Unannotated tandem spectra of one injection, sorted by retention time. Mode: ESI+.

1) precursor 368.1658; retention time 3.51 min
- 119.045 , 100
- 127.038 , 249
- 133.103 , 75
- 134.989 , 68
- 135.086 , 82
- 143.000 , 112
- 145.052 , 77
- 161.007 , 72
- 186.133 , 75
- 210.096 , 84
- 247.136 , 109
- 255.099 , 95
- 267.125 , 88
- 278.133 , 95
- 281.106 , 75
- 287.066 , 77
- 287.152 , 86
- 298.185 , 68
- 299.017 , 82
- 315.084 , 93
- 321.198 , 84
- 324.087 , 70
- 325.107 , 189
- 350.152 , 79
- 350.171 , 93
- 358.167 , 84
- 359.149 , 119
- 368.167 , 999

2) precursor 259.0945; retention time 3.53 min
- 128.057 , 34
- 136.010 , 28
- 153.078 , 28
- 156.989 , 33
- 161.055 , 58
- 175.061 , 31
- 184.074 , 180
- 185.044 , 27
- 185.095 , 59
- 189.027 , 36
- 198.065 , 34
- 198.094 , 34
- 203.035 , 30
- 205.041 , 31
- 213.050 , 33
- 215.068 , 40
- 217.047 , 127
- 226.120 , 223
- 227.062 , 35
- 227.118 , 66
- 229.048 , 226
- 234.954 , 27
- 236.952 , 27
- 243.099 , 81
- 244.071 , 110
- 247.100 , 42
- 252.949 , 74
- 259.095 , 999

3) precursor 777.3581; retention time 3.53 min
- 136.074 , 119
- 175.037 , 73
- 183.145 , 89
- 193.100 , 49
- 207.065 , 67
- 211.141 , 122
- 213.092 , 51
- 225.113 , 57
- 233.097 , 46
- 235.076 , 41
- 238.125 , 44
- 263.135 , 65
- 267.115 , 71
- 294.182 , 142
- 295.106 , 50
- 312.191 , 166
- 335.136 , 54
- 374.150 , 43
- 426.232 , 49
- 466.171 , 69
- 518.186 , 41
- 607.259 , 46
- 749.364 , 45
- 759.350 , 57
- 760.343 , 85
- 774.298 , 63
- 774.807 , 41
- 777.358 , 999

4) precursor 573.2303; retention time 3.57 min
- 120.088 , 40
- 152.070 , 51
- 177.056 , 47
- 218.078 , 46
- 229.085 , 45
- 263.152 , 73
- 271.184 , 42
- 312.127 , 120
- 318.299 , 38
- 341.067 , 51
- 363.153 , 44
- 377.171 , 60
- 391.067 , 39
- 399.174 , 57
- 408.697 , 37
- 413.195 , 44
- 451.197 , 54
- 459.196 , 223
- 460.195 , 73
- 477.205 , 65
- 489.125 , 40
- 495.234 , 41
- 499.234 , 48
- 525.202 , 42
- 567.113 , 51
- 571.252 , 47
- 571.286 , 46
- 573.231 , 999

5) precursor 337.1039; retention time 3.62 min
- 84.996 , 54
- 115.051 , 58
- 161.010 , 58
- 166.124 , 66
- 171.115 , 73
- 173.037 , 56
- 177.088 , 54
- 199.083 , 71
- 205.079 , 58
- 207.074 , 71
- 218.231 , 60
- 219.014 , 64
- 229.107 , 69
- 248.013 , 54
- 261.130 , 54
- 263.000 , 66
- 265.119 , 62
- 267.048 , 60
- 274.076 , 73
- 282.080 , 79
- 285.126 , 71
- 294.921 , 73
- 305.106 , 88
- 305.147 , 103
- 312.120 , 77
- 313.924 , 58
- 334.075 , 64
- 337.104 , 999

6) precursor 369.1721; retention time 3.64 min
- 85.026 , 85
- 133.068 , 49
- 161.006 , 45
- 195.027 , 48
- 197.128 , 45
- 221.064 , 45
- 236.085 , 63
- 244.105 , 58
- 250.066 , 64
- 256.140 , 57
- 276.125 , 71
- 277.126 , 51
- 288.141 , 85
- 291.054 , 80
- 301.111 , 48
- 307.168 , 49
- 311.199 , 49
- 320.173 , 86
- 327.165 , 92
- 351.174 , 61
- 351.665 , 49
- 356.132 , 57
- 359.162 , 71
- 360.164 , 161
- 360.668 , 76
- 362.125 , 51
- 367.239 , 48
- 369.174 , 999

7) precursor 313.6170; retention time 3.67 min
- 121.100 , 343
- 134.995 , 415
- 149.053 , 427
- 173.010 , 271
- 188.077 , 259
- 194.097 , 259
- 196.126 , 379
- 210.099 , 253
- 213.161 , 253
- 215.086 , 481
- 216.099 , 475
- 223.115 , 247
- 225.031 , 277
- 229.093 , 686
- 232.096 , 523
- 238.101 , 415
- 240.087 , 500
- 241.104 , 295
- 245.066 , 247
- 247.089 , 307
- 249.087 , 409
- 250.103 , 897
- 254.087 , 463
- 257.114 , 301
- 259.111 , 463
- 263.092 , 999
- 272.098 , 271
- 293.110 , 277

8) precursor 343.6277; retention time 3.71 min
- 98.975 , 522
- 116.989 , 565
- 134.996 , 281
- 146.104 , 150
- 163.067 , 177
- 176.061 , 217
- 187.067 , 177
- 195.018 , 269
- 197.064 , 153
- 210.071 , 168
- 215.080 , 211
- 220.095 , 205
- 227.097 , 195
- 228.104 , 186
- 229.095 , 849
- 237.105 , 162
- 238.106 , 272
- 241.104 , 174
- 249.091 , 217
- 259.109 , 999
- 260.094 , 186
- 263.093 , 269
- 268.113 , 159
- 269.117 , 192
- 271.120 , 180
- 289.103 , 214
- 293.101 , 195
- 339.235 , 165

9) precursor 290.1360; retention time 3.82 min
- 115.052 , 71
- 121.100 , 80
- 130.064 , 144
- 138.036 , 73
- 142.063 , 213
- 169.088 , 59
- 170.059 , 87
- 171.077 , 66
- 200.105 , 498
- 201.003 , 71
- 203.069 , 269
- 212.102 , 125
- 216.096 , 59
- 228.102 , 168
- 229.161 , 64
- 230.052 , 137
- 231.048 , 92
- 238.088 , 59
- 245.080 , 999
- 246.082 , 210
- 259.041 , 102
- 263.095 , 125
- 264.100 , 73
- 270.146 , 307
- 273.061 , 531
- 274.068 , 154
- 288.083 , 210
- 288.158 , 118

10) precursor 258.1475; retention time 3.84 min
- 153.067 , 107
- 160.047 , 120
- 173.019 , 124
- 176.069 , 115
- 183.066 , 546
- 184.078 , 444
- 189.065 , 151
- 190.051 , 111
- 192.958 , 155
- 197.086 , 129
- 198.122 , 129
- 204.058 , 129
- 205.049 , 164
- 210.091 , 240
- 211.100 , 133
- 215.054 , 142
- 216.058 , 293
- 217.047 , 297
- 221.024 , 111
- 226.119 , 999
- 227.064 , 306
- 229.050 , 435
- 234.944 , 360
- 237.122 , 138
- 240.090 , 124
- 243.050 , 364
- 252.952 , 537
- 254.958 , 155

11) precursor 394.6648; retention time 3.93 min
- 86.997 , 108
- 141.090 , 108
- 191.098 , 111
- 209.104 , 176
- 213.085 , 111
- 218.094 , 108
- 229.117 , 118
- 241.074 , 108
- 242.130 , 134
- 249.122 , 108
- 251.116 , 278
- 252.114 , 193
- 258.120 , 186
- 261.121 , 248
- 267.130 , 108
- 270.134 , 327
- 273.118 , 118
- 279.142 , 999
- 288.143 , 180
- 308.200 , 111
- 313.142 , 137
- 332.140 , 111
- 346.164 , 118
- 375.171 , 118
- 377.101 , 124
- 378.677 , 114
- 382.988 , 124
- 383.155 , 264

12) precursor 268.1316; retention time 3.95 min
- 83.047 , 70
- 115.032 , 63
- 145.091 , 93
- 156.080 , 186
- 159.072 , 70
- 162.098 , 80
- 163.114 , 63
- 167.073 , 80
- 168.077 , 156
- 181.088 , 100
- 182.094 , 240
- 183.098 , 77
- 191.020 , 87
- 192.079 , 53
- 197.085 , 60
- 206.085 , 80
- 209.055 , 63
- 209.106 , 67
- 213.078 , 83
- 216.180 , 53
- 226.087 , 133
- 241.137 , 53
- 244.045 , 60
- 244.096 , 103
- 249.108 , 70
- 249.224 , 70
- 254.174 , 63
- 268.128 , 999

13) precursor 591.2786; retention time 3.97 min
- 157.101 , 188
- 159.082 , 171
- 177.053 , 226
- 191.021 , 218
- 197.126 , 209
- 199.110 , 175
- 235.147 , 222
- 264.138 , 999
- 282.149 , 440
- 313.106 , 235
- 356.132 , 230
- 366.210 , 171
- 379.223 , 278
- 384.185 , 175
- 425.238 , 401
- 426.149 , 363
- 426.657 , 243
- 429.233 , 188
- 448.245 , 175
- 453.190 , 218
- 453.221 , 376
- 454.222 , 265
- 471.238 , 636
- 472.242 , 431
- 489.274 , 192
- 508.124 , 179
- 531.259 , 645
- 588.237 , 209

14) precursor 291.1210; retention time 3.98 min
- 119.048 , 34
- 123.096 , 37
- 132.044 , 55
- 137.050 , 34
- 147.053 , 42
- 147.083 , 48
- 157.064 , 35
- 175.039 , 267
- 176.041 , 62
- 182.987 , 34
- 187.041 , 72
- 188.036 , 32
- 189.051 , 51
- 190.062 , 38
- 191.033 , 233
- 203.042 , 63
- 203.069 , 999
- 204.071 , 55
- 215.075 , 53
- 219.064 , 91
- 227.071 , 107
- 229.085 , 44
- 245.077 , 134
- 259.108 , 41
- 263.096 , 35
- 272.104 , 35
- 273.059 , 42
- 291.124 , 535

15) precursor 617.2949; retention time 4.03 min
- 143.046 , 22
- 167.081 , 26
- 171.078 , 25
- 175.038 , 24
- 177.055 , 23
- 183.107 , 21
- 185.065 , 19
- 185.097 , 55
- 189.127 , 24
- 191.112 , 26
- 195.081 , 106
- 203.064 , 28
- 207.143 , 21
- 211.152 , 21
- 213.089 , 999
- 214.093 , 186
- 283.200 , 20
- 284.164 , 24
- 299.118 , 23
- 321.179 , 24
- 354.098 , 24
- 357.137 , 27
- 366.150 , 21
- 375.142 , 211
- 376.152 , 50
- 493.096 , 21
- 538.197 , 20
- 600.103 , 25

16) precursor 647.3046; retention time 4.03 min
- 121.097 , 78
- 161.067 , 55
- 171.115 , 52
- 183.113 , 58
- 185.095 , 70
- 207.062 , 84
- 209.130 , 52
- 279.138 , 64
- 287.062 , 67
- 307.159 , 70
- 323.201 , 87
- 337.214 , 106
- 357.205 , 60
- 365.167 , 62
- 383.215 , 152
- 407.216 , 137
- 425.232 , 153
- 426.234 , 95
- 443.242 , 239
- 444.244 , 71
- 465.309 , 55
- 469.264 , 54
- 485.254 , 999
- 486.256 , 437
- 487.248 , 79
- 543.230 , 56
- 557.181 , 52
- 647.305 , 622

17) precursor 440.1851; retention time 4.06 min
- 97.026 , 38
- 131.086 , 39
- 135.118 , 42
- 145.046 , 63
- 158.989 , 39
- 162.032 , 67
- 170.998 , 48
- 173.046 , 38
- 185.039 , 38
- 197.019 , 50
- 217.103 , 39
- 231.096 , 50
- 253.066 , 55
- 259.104 , 38
- 263.113 , 48
- 301.132 , 38
- 328.155 , 43
- 328.659 , 38
- 340.115 , 41
- 352.158 , 67
- 359.155 , 129
- 399.183 , 50
- 399.248 , 39
- 400.119 , 57
- 400.181 , 45
- 427.104 , 53
- 427.189 , 41
- 440.190 , 999

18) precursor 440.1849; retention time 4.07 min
- 97.027 , 86
- 105.075 , 72
- 123.038 , 94
- 138.096 , 86
- 158.014 , 120
- 161.138 , 157
- 184.089 , 89
- 213.092 , 80
- 230.010 , 86
- 233.066 , 72
- 241.095 , 83
- 299.169 , 80
- 304.206 , 72
- 309.149 , 74
- 314.137 , 103
- 319.104 , 74
- 325.218 , 123
- 328.160 , 180
- 336.154 , 94
- 350.167 , 103
- 360.173 , 92
- 367.081 , 89
- 394.021 , 94
- 403.070 , 92
- 407.672 , 97
- 423.187 , 97
- 438.076 , 89
- 440.187 , 999

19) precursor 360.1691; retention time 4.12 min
- 121.104 , 233
- 130.999 , 184
- 145.096 , 175
- 158.996 , 229
- 159.112 , 152
- 161.128 , 143
- 177.006 , 246
- 201.012 , 197
- 202.163 , 170
- 216.080 , 170
- 237.028 , 152
- 238.099 , 193
- 241.091 , 152
- 249.111 , 152
- 250.128 , 148
- 258.118 , 300
- 268.082 , 224
- 281.100 , 184
- 289.065 , 148
- 301.064 , 264
- 314.152 , 170
- 320.988 , 148
- 338.114 , 211
- 343.719 , 179
- 351.164 , 833
- 351.666 , 640
- 352.178 , 215
- 360.173 , 999

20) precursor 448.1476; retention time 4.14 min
- 158.994 , 180
- 159.117 , 97
- 170.995 , 163
- 171.117 , 107
- 177.005 , 228
- 185.132 , 125
- 189.007 , 318
- 201.004 , 103
- 207.017 , 301
- 219.018 , 226
- 237.027 , 122
- 257.126 , 110
- 261.026 , 206
- 279.038 , 354
- 306.106 , 107
- 350.133 , 118
- 351.188 , 122
- 357.143 , 155
- 361.660 , 97
- 369.200 , 176
- 396.143 , 999
- 397.143 , 122
- 398.152 , 95
- 405.153 , 105
- 417.149 , 110
- 426.154 , 791
- 426.657 , 303
- 429.127 , 153

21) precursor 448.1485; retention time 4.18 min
- 115.036 , 162
- 145.069 , 195
- 161.134 , 238
- 170.993 , 285
- 189.008 , 300
- 195.079 , 243
- 232.120 , 171
- 237.029 , 209
- 245.080 , 176
- 245.138 , 428
- 247.304 , 162
- 279.039 , 347
- 303.119 , 190
- 306.112 , 166
- 307.131 , 176
- 315.118 , 918
- 336.119 , 195
- 339.907 , 176
- 355.115 , 285
- 387.159 , 171
- 396.142 , 999
- 397.653 , 166
- 402.656 , 166
- 411.208 , 185
- 417.155 , 266
- 426.158 , 433
- 426.654 , 338
- 431.235 , 595

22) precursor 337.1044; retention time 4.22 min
- 133.102 , 52
- 161.102 , 100
- 177.154 , 57
- 199.973 , 52
- 215.075 , 74
- 220.069 , 63
- 227.072 , 65
- 252.093 , 52
- 257.086 , 61
- 264.100 , 52
- 266.025 , 76
- 277.116 , 76
- 282.095 , 175
- 282.811 , 61
- 283.062 , 55
- 284.140 , 65
- 285.107 , 94
- 289.180 , 59
- 294.103 , 98
- 295.097 , 59
- 295.188 , 50
- 311.813 , 72
- 312.925 , 89
- 319.148 , 50
- 323.202 , 52
- 333.249 , 63
- 335.221 , 98
- 337.107 , 999

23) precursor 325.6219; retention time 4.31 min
- 97.989 , 142
- 171.078 , 61
- 201.044 , 77
- 206.073 , 84
- 216.076 , 70
- 219.086 , 84
- 220.093 , 131
- 223.081 , 63
- 224.087 , 68
- 224.109 , 67
- 225.080 , 105
- 228.087 , 63
- 229.091 , 116
- 233.082 , 126
- 237.087 , 95
- 238.085 , 286
- 251.096 , 175
- 260.098 , 267
- 264.079 , 84
- 269.102 , 148
- 272.106 , 123
- 273.093 , 63
- 281.109 , 117
- 282.091 , 197
- 291.098 , 999
- 303.110 , 245
- 314.120 , 67
- 323.112 , 88

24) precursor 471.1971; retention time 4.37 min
- 83.048 , 196
- 86.096 , 258
- 115.050 , 167
- 119.086 , 220
- 143.084 , 253
- 159.121 , 177
- 161.060 , 454
- 162.061 , 339
- 169.097 , 182
- 175.110 , 344
- 185.095 , 330
- 201.091 , 191
- 203.071 , 210
- 205.045 , 359
- 205.122 , 191
- 223.095 , 196
- 257.097 , 268
- 286.071 , 191
- 287.137 , 249
- 290.126 , 186
- 299.109 , 163
- 409.133 , 210
- 411.215 , 182
- 419.665 , 210
- 425.194 , 445
- 427.210 , 291
- 428.222 , 210
- 471.200 , 999

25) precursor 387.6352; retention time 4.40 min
- 81.031 , 170
- 98.974 , 332
- 134.994 , 150
- 141.072 , 146
- 147.116 , 146
- 158.995 , 320
- 177.003 , 307
- 181.101 , 182
- 199.076 , 194
- 225.088 , 198
- 226.091 , 150
- 233.085 , 206
- 234.089 , 255
- 237.030 , 226
- 237.078 , 251
- 285.104 , 271
- 306.108 , 283
- 315.115 , 611
- 324.112 , 263
- 333.127 , 239
- 336.127 , 235
- 345.124 , 336
- 354.136 , 999
- 355.133 , 279
- 357.111 , 154
- 363.138 , 716
- 385.135 , 198
- 386.134 , 162

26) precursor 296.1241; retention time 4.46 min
- 113.093 , 95
- 131.086 , 62
- 133.098 , 103
- 135.080 , 100
- 145.081 , 74
- 146.992 , 47
- 182.000 , 95
- 187.034 , 86
- 189.115 , 65
- 191.073 , 95
- 194.899 , 89
- 205.098 , 32
- 216.075 , 56
- 219.084 , 86
- 230.924 , 83
- 243.253 , 95
- 248.993 , 71
- 250.928 , 56
- 264.054 , 68
- 265.116 , 56
- 267.031 , 59
- 277.215 , 68
- 280.215 , 50
- 282.095 , 165
- 292.996 , 44
- 294.097 , 80
- 294.148 , 59
- 296.128 , 999

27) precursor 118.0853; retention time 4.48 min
- 94.012 , 68
- 96.994 , 122
- 99.041 , 75
- 106.018 , 70
- 118.084 , 999

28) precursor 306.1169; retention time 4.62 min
- 81.031 , 204
- 116.998 , 191
- 170.115 , 228
- 181.099 , 253
- 185.088 , 253
- 189.048 , 284
- 192.077 , 216
- 208.093 , 506
- 216.092 , 278
- 218.118 , 197
- 219.078 , 259
- 221.092 , 210
- 224.081 , 314
- 230.055 , 228
- 230.111 , 314
- 233.107 , 351
- 239.096 , 296
- 243.100 , 389
- 252.103 , 376
- 256.078 , 197
- 259.092 , 216
- 267.073 , 204
- 271.144 , 204
- 283.101 , 999
- 291.073 , 302
- 294.088 , 222
- 295.107 , 413
- 297.109 , 314

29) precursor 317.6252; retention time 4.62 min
- 97.991 , 99
- 123.115 , 110
- 155.052 , 118
- 171.116 , 103
- 199.080 , 131
- 207.104 , 119
- 208.091 , 245
- 213.080 , 95
- 215.080 , 108
- 221.136 , 112
- 222.093 , 185
- 229.096 , 257
- 230.106 , 174
- 234.090 , 206
- 238.107 , 526
- 243.096 , 208
- 247.113 , 100
- 252.100 , 491
- 253.093 , 125
- 261.102 , 160
- 265.086 , 171
- 273.080 , 123
- 282.092 , 171
- 283.101 , 999
- 284.121 , 135
- 286.104 , 131
- 291.094 , 208
- 295.110 , 195

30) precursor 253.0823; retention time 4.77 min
- 166.087 , 95
- 175.113 , 82
- 188.057 , 164
- 193.085 , 107
- 203.940 , 99
- 208.925 , 111
- 209.128 , 90
- 219.119 , 90
- 229.997 , 78
- 234.899 , 78
- 248.022 , 95
- 253.083 , 999

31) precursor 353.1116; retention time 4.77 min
- 125.054 , 24
- 147.079 , 27
- 166.964 , 23
- 231.944 , 30
- 247.086 , 28
- 253.106 , 41
- 257.051 , 35
- 264.119 , 34
- 269.053 , 58
- 282.076 , 35
- 285.043 , 31
- 295.069 , 83
- 296.073 , 29
- 298.027 , 29
- 298.061 , 200
- 299.062 , 39
- 306.157 , 33
- 311.096 , 26
- 315.105 , 26
- 321.079 , 25
- 323.065 , 138
- 324.067 , 59
- 325.115 , 60
- 333.070 , 36
- 338.090 , 24
- 351.129 , 25
- 351.214 , 49
- 353.112 , 999

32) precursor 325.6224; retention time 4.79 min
- 95.011 , 405
- 110.999 , 175
- 159.090 , 270
- 161.054 , 182
- 161.097 , 175
- 179.032 , 243
- 185.053 , 216
- 186.132 , 189
- 197.058 , 317
- 197.091 , 182
- 209.091 , 263
- 214.049 , 270
- 214.095 , 182
- 217.052 , 452
- 228.083 , 209
- 235.100 , 257
- 239.066 , 338
- 271.060 , 216
- 271.096 , 230
- 273.095 , 310
- 282.095 , 999
- 290.084 , 257
- 292.122 , 324
- 292.157 , 196
- 294.102 , 189
- 302.082 , 216
- 303.978 , 203
- 323.122 , 209

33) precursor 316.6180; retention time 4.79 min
- 95.012 , 89
- 128.061 , 45
- 145.100 , 32
- 148.064 , 29
- 149.058 , 93
- 175.041 , 50
- 179.053 , 28
- 199.070 , 40
- 207.085 , 51
- 209.087 , 30
- 214.085 , 28
- 220.087 , 43
- 228.071 , 41
- 229.083 , 32
- 242.084 , 27
- 243.051 , 32
- 251.096 , 30
- 260.098 , 59
- 268.095 , 45
- 269.102 , 58
- 273.088 , 82
- 282.093 , 999
- 283.095 , 47
- 284.089 , 27
- 291.098 , 122
- 293.085 , 27
- 294.104 , 149
- 305.109 , 28

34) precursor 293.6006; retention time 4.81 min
- 95.050 , 109
- 96.055 , 113
- 109.096 , 97
- 141.023 , 138
- 143.089 , 138
- 159.042 , 125
- 159.119 , 154
- 173.091 , 101
- 183.067 , 109
- 186.062 , 105
- 195.104 , 97
- 198.032 , 138
- 200.784 , 105
- 209.054 , 138
- 211.087 , 150
- 219.059 , 129
- 230.098 , 97
- 235.116 , 138
- 242.019 , 129
- 246.084 , 125
- 252.147 , 150
- 253.070 , 125
- 268.074 , 117
- 273.756 , 146
- 282.094 , 999
- 282.130 , 146
- 285.116 , 113
- 291.091 , 239

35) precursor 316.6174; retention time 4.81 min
- 95.011 , 32
- 133.066 , 32
- 149.059 , 72
- 199.084 , 30
- 202.076 , 23
- 209.136 , 24
- 215.080 , 40
- 216.091 , 34
- 224.090 , 38
- 229.080 , 24
- 238.084 , 40
- 242.086 , 23
- 243.082 , 32
- 251.087 , 39
- 259.087 , 29
- 260.098 , 55
- 268.097 , 33
- 273.062 , 31
- 273.089 , 102
- 277.142 , 31
- 282.092 , 999
- 283.100 , 46
- 284.091 , 24
- 291.096 , 102
- 294.100 , 176
- 297.151 , 23
- 303.116 , 31
- 305.103 , 29

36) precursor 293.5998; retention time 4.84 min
- 102.971 , 76
- 113.965 , 68
- 131.972 , 83
- 138.064 , 64
- 147.089 , 64
- 153.066 , 88
- 157.102 , 64
- 160.068 , 107
- 169.105 , 64
- 173.130 , 76
- 191.055 , 83
- 207.082 , 73
- 208.100 , 98
- 211.082 , 115
- 220.083 , 66
- 231.026 , 100
- 242.087 , 68
- 251.054 , 68
- 251.093 , 66
- 272.107 , 64
- 273.092 , 64
- 274.305 , 95
- 281.834 , 66
- 282.095 , 999
- 283.054 , 78
- 285.100 , 98
- 290.108 , 90
- 291.097 , 120

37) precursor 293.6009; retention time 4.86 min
- 131.973 , 92
- 133.063 , 110
- 137.034 , 96
- 139.043 , 110
- 160.021 , 113
- 180.041 , 89
- 181.977 , 86
- 183.112 , 120
- 199.086 , 113
- 204.074 , 96
- 205.053 , 86
- 209.065 , 96
- 220.132 , 130
- 221.081 , 103
- 223.079 , 86
- 225.038 , 86
- 227.058 , 96
- 228.077 , 86
- 229.091 , 154
- 237.142 , 79
- 239.072 , 79
- 251.094 , 103
- 260.118 , 116
- 268.096 , 96
- 269.108 , 96
- 273.105 , 185
- 282.090 , 999
- 283.100 , 79

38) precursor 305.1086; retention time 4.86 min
- 143.089 , 59
- 144.089 , 70
- 189.051 , 82
- 190.031 , 76
- 197.053 , 63
- 214.068 , 66
- 231.067 , 78
- 232.090 , 139
- 245.063 , 143
- 246.066 , 141
- 257.065 , 65
- 258.890 , 63
- 259.096 , 61
- 260.094 , 70
- 262.050 , 70
- 272.071 , 66
- 273.054 , 137
- 273.146 , 74
- 274.061 , 74
- 282.094 , 399
- 283.123 , 63
- 287.074 , 174
- 288.079 , 999
- 289.079 , 332
- 294.103 , 102
- 303.056 , 74
- 303.106 , 905
- 305.112 , 102

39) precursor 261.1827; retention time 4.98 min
- 81.029 , 23
- 81.070 , 31
- 96.995 , 42
- 97.989 , 39
- 129.063 , 23
- 131.008 , 47
- 132.986 , 35
- 154.010 , 30
- 154.077 , 34
- 181.032 , 50
- 188.067 , 28
- 189.045 , 32
- 190.052 , 62
- 193.043 , 30
- 201.056 , 45
- 218.938 , 30
- 225.087 , 30
- 236.940 , 45
- 239.086 , 38
- 239.177 , 35
- 243.090 , 36
- 244.121 , 27
- 249.097 , 34
- 252.111 , 35
- 254.950 , 27
- 256.817 , 27
- 259.100 , 49
- 261.183 , 999

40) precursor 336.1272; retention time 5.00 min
- 98.976 , 999
- 107.076 , 358
- 145.044 , 471
- 155.080 , 311
- 165.064 , 283
- 169.101 , 302
- 171.031 , 396
- 176.021 , 386
- 182.033 , 358
- 196.981 , 330
- 197.091 , 320
- 199.115 , 302
- 202.098 , 283
- 218.094 , 292
- 221.105 , 575
- 228.101 , 273
- 235.037 , 311
- 242.094 , 396
- 249.116 , 292
- 252.096 , 462
- 261.084 , 302
- 261.103 , 311
- 263.148 , 396
- 282.114 , 537
- 284.210 , 283
- 294.126 , 358
- 303.095 , 339
- 317.135 , 292

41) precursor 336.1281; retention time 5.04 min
- 131.086 , 442
- 162.144 , 426
- 169.044 , 459
- 178.072 , 622
- 183.070 , 491
- 189.017 , 508
- 189.065 , 606
- 198.106 , 426
- 216.120 , 606
- 216.174 , 442
- 219.062 , 475
- 227.052 , 475
- 234.098 , 688
- 242.926 , 491
- 249.106 , 508
- 250.114 , 672
- 252.104 , 770
- 259.094 , 835
- 269.116 , 982
- 276.888 , 999
- 283.084 , 459
- 289.127 , 884
- 292.078 , 524
- 294.924 , 590
- 297.896 , 557
- 299.351 , 491
- 302.350 , 426
- 312.921 , 557

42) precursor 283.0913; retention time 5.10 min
- 84.957 , 82
- 112.089 , 51
- 115.954 , 51
- 120.081 , 113
- 156.978 , 72
- 165.089 , 69
- 174.973 , 120
- 194.091 , 76
- 200.922 , 93
- 204.185 , 100
- 221.190 , 96
- 226.965 , 151
- 227.031 , 76
- 230.049 , 62
- 237.073 , 89
- 240.133 , 124
- 245.082 , 89
- 249.134 , 65
- 252.940 , 82
- 256.059 , 62
- 258.934 , 76
- 272.886 , 55
- 281.174 , 58
- 283.091 , 999

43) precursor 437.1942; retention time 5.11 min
- 95.012 , 213
- 95.046 , 179
- 129.071 , 121
- 145.103 , 210
- 169.106 , 213
- 185.135 , 155
- 189.054 , 132
- 193.096 , 210
- 207.116 , 204
- 220.089 , 132
- 225.165 , 222
- 229.121 , 354
- 235.114 , 150
- 236.115 , 210
- 239.137 , 124
- 243.140 , 158
- 253.087 , 135
- 283.135 , 135
- 295.165 , 147
- 303.138 , 124
- 313.182 , 130
- 332.130 , 141
- 349.142 , 271
- 364.835 , 127
- 365.212 , 141
- 377.124 , 147
- 391.187 , 271
- 437.195 , 999

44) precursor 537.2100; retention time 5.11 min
- 170.103 , 58
- 171.117 , 62
- 195.118 , 56
- 198.998 , 74
- 209.092 , 60
- 236.149 , 66
- 261.101 , 80
- 275.183 , 74
- 279.036 , 86
- 285.090 , 54
- 288.072 , 66
- 338.237 , 62
- 347.212 , 74
- 350.104 , 56
- 393.194 , 66
- 438.808 , 64
- 438.873 , 56
- 446.757 , 60
- 451.478 , 54
- 468.508 , 68
- 475.211 , 102
- 480.468 , 56
- 501.326 , 64
- 507.485 , 56
- 514.113 , 56
- 519.200 , 100
- 520.201 , 184
- 537.208 , 999

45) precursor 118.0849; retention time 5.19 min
- 117.054 , 38
- 117.073 , 48
- 117.839 , 41
- 118.085 , 999
- 118.123 , 151

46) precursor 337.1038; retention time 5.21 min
- 147.043 , 103
- 161.095 , 145
- 175.113 , 131
- 221.045 , 145
- 234.094 , 121
- 235.163 , 131
- 236.102 , 135
- 248.937 , 126
- 262.131 , 117
- 266.950 , 98
- 273.094 , 131
- 274.065 , 98
- 279.057 , 98
- 282.089 , 135
- 282.115 , 182
- 284.059 , 93
- 290.894 , 233
- 294.112 , 215
- 294.925 , 168
- 297.085 , 93
- 300.864 , 103
- 309.021 , 154
- 309.072 , 93
- 312.941 , 163
- 326.758 , 210
- 331.931 , 103
- 335.126 , 159
- 337.106 , 999

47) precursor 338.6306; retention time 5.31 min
- 81.031 , 153
- 95.052 , 106
- 98.975 , 352
- 116.985 , 204
- 134.992 , 248
- 140.002 , 206
- 143.086 , 108
- 158.012 , 702
- 176.021 , 257
- 188.115 , 121
- 193.099 , 108
- 215.093 , 140
- 216.116 , 289
- 221.102 , 269
- 225.090 , 197
- 229.098 , 117
- 234.090 , 727
- 238.100 , 140
- 243.093 , 409
- 252.099 , 125
- 259.104 , 119
- 265.071 , 151
- 273.077 , 98
- 273.105 , 310
- 282.111 , 335
- 304.110 , 193
- 316.114 , 125
- 337.104 , 999

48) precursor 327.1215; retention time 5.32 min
- 98.977 , 88
- 105.033 , 999
- 106.036 , 65
- 115.052 , 74
- 119.085 , 72
- 121.062 , 111
- 122.061 , 118
- 145.061 , 79
- 150.989 , 67
- 187.111 , 809
- 189.113 , 65
- 205.122 , 253
- 216.039 , 67
- 234.094 , 67
- 239.067 , 104
- 247.066 , 74
- 249.090 , 76
- 259.093 , 93
- 265.088 , 72
- 271.094 , 109
- 283.188 , 65
- 285.112 , 104
- 291.138 , 139
- 295.084 , 65
- 302.935 , 74
- 308.127 , 70
- 308.165 , 698
- 309.172 , 294

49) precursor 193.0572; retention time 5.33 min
- 115.979 , 136
- 123.982 , 95
- 128.061 , 100
- 128.951 , 191
- 134.030 , 118
- 135.000 , 95
- 135.041 , 77
- 138.022 , 132
- 143.025 , 114
- 150.027 , 114
- 156.962 , 73
- 157.033 , 164
- 159.051 , 82
- 160.027 , 168
- 164.047 , 150
- 164.847 , 68
- 169.046 , 150
- 170.039 , 999
- 173.088 , 104
- 179.045 , 990
- 180.882 , 154
- 182.048 , 281
- 183.077 , 95
- 184.049 , 250
- 185.063 , 154
- 188.046 , 82
- 191.233 , 82
- 193.054 , 331

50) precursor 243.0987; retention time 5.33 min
- 101.063 , 141
- 116.927 , 52
- 130.062 , 113
- 139.057 , 94
- 141.067 , 127
- 146.065 , 333
- 159.040 , 98
- 173.005 , 75
- 187.037 , 80
- 188.048 , 178
- 189.042 , 141
- 190.076 , 113
- 200.989 , 98
- 203.060 , 113
- 207.009 , 141
- 211.075 , 197
- 213.057 , 206
- 218.940 , 216
- 222.126 , 56
- 223.077 , 117
- 225.086 , 66
- 228.807 , 61
- 229.082 , 999

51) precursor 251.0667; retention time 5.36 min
- 134.061 , 6
- 251.066 , 999

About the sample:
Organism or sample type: Citrus sinensis
Acquired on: maXis 4G
Study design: Ethanol extracts of sweet orange (Citrus sinensis) trees from Florida orchards were profiled by LC-MS to study citrus greening (HLB). Trees classed as survivors, sick or non-survivors were sampled across groves, rootstocks and scions, in leaf, budwood and root tissue over two years.
Preparation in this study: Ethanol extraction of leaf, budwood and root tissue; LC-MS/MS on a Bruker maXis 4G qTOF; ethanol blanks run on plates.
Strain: Valencia scion
Material: Budwood
Disease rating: 3
Setting: orchard grove
Extract: ethanol
Genotype: rootstock Swingle
Data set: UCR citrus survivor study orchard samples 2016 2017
